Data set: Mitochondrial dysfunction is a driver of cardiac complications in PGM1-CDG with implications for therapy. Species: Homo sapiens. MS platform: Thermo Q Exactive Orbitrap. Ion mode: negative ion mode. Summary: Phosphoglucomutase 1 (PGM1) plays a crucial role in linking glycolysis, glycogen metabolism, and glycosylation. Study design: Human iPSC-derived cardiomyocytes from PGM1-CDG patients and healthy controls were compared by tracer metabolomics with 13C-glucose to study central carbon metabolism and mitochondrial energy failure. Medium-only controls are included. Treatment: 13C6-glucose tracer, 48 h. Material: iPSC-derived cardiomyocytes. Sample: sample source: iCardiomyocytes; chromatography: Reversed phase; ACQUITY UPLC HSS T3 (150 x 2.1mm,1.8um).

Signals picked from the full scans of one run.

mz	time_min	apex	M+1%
115.921	1.70	2.5e7	-
118.051	1.70	2.1e7	-
116.929	1.70	1.7e7	-
114.056	1.73	3.7e7	-
116.929	1.73	1.9e7	-
115.921	1.77	3.3e7	-
235.974	1.96	3.0e7	1
234.976	1.96	2.3e7	-
130.088	2.40	1.9e7	-
130.087	2.49	3.0e7	-
130.087	2.58	3.7e7	-
130.088	2.62	3.8e7	-
130.088	2.73	3.7e7	7
130.087	2.93	3.4e7	-
130.087	3.00	2.7e7	0
212.075	4.96	2.2e7	-
235.974	5.61	1.8e7	-
146.046	5.88	2.4e7	-
146.046	5.94	2.4e7	-
146.046	5.96	2.8e7	-
146.046	6.04	2.7e7	-
146.046	6.10	2.9e7	-
146.046	6.30	4.9e7	-
146.046	6.36	7.6e7	-
146.046	6.40	1.5e8	7
128.035	6.49	2.0e7	5
146.046	6.51	2.6e8	6
128.035	6.55	1.9e7	-
146.046	6.65	1.3e8	-
132.030	6.86	2.7e7	-
146.046	7.00	1.9e7	-
132.030	7.01	3.7e7	-
116.929	7.26	2.0e7	-
235.974	7.35	2.1e7	-
116.929	7.36	2.4e7	-
141.017	7.45	2.6e7	-
116.929	7.48	2.2e7	-
141.017	7.50	2.8e7	-
116.929	7.63	2.6e7	-
116.929	7.72	2.9e7	-
116.929	7.75	2.8e7	-
141.017	7.77	3.2e7	-
141.017	7.92	3.5e7	-
141.017	8.02	3.7e7	-
116.929	8.02	3.2e7	-
234.976	8.03	3.5e7	7
116.929	8.04	3.0e7	-
141.017	8.08	3.9e7	5
116.929	8.08	3.3e7	-
235.974	8.08	2.4e7	6
116.929	8.13	3.3e7	-
141.017	8.15	3.8e7	-
116.929	8.20	3.4e7	-
116.929	8.25	2.9e7	-
116.929	8.35	2.5e7	-
134.895	8.52	2.4e7	-
134.895	8.70	4.9e7	-
96.970	8.80	2.5e7	-
134.895	8.82	7.1e7	-
96.970	8.83	4.4e7	-
96.970	8.84	5.7e7	-
136.892	8.85	2.7e7	-
96.970	8.86	7.9e7	-
96.970	8.88	8.4e7	0
194.947	8.89	2.3e7	-
134.895	8.91	1.0e8	-
96.970	8.91	8.0e7	0
136.892	8.91	3.4e7	-
132.947	8.93	2.6e7	-
72.943	8.94	1.9e7	-
146.046	8.95	2.8e7	-
70.946	8.96	2.0e7	-
96.970	8.97	4.0e7	-
70.946	8.98	2.0e7	-
72.943	8.98	1.9e7	-
70.946	9.00	1.8e7	-
134.895	9.03	6.8e7	-
89.025	9.04	2.2e8	-
128.036	9.04	7.5e7	-
89.025	9.05	3.3e8	-
136.892	9.05	2.4e7	-
134.895	9.06	7.8e7	-
89.025	9.07	4.7e8	-
89.025	9.09	5.0e8	3
128.035	9.12	1.8e8	-
201.038	9.13	2.6e7	-
89.025	9.14	4.4e8	0
90.028	9.14	1.8e7	2
134.895	9.17	2.2e7	-
89.025	9.18	4.1e8	0
128.036	9.18	4.0e8	-
128.035	9.19	4.6e8	-
128.035	9.23	4.7e8	6
116.929	9.24	2.2e7	-
128.035	9.25	4.5e8	0
116.929	9.28	3.3e7	-
128.036	9.31	3.6e8	0
89.025	9.31	1.4e8	-
96.970	9.32	4.6e7	-
116.929	9.32	3.6e7	-
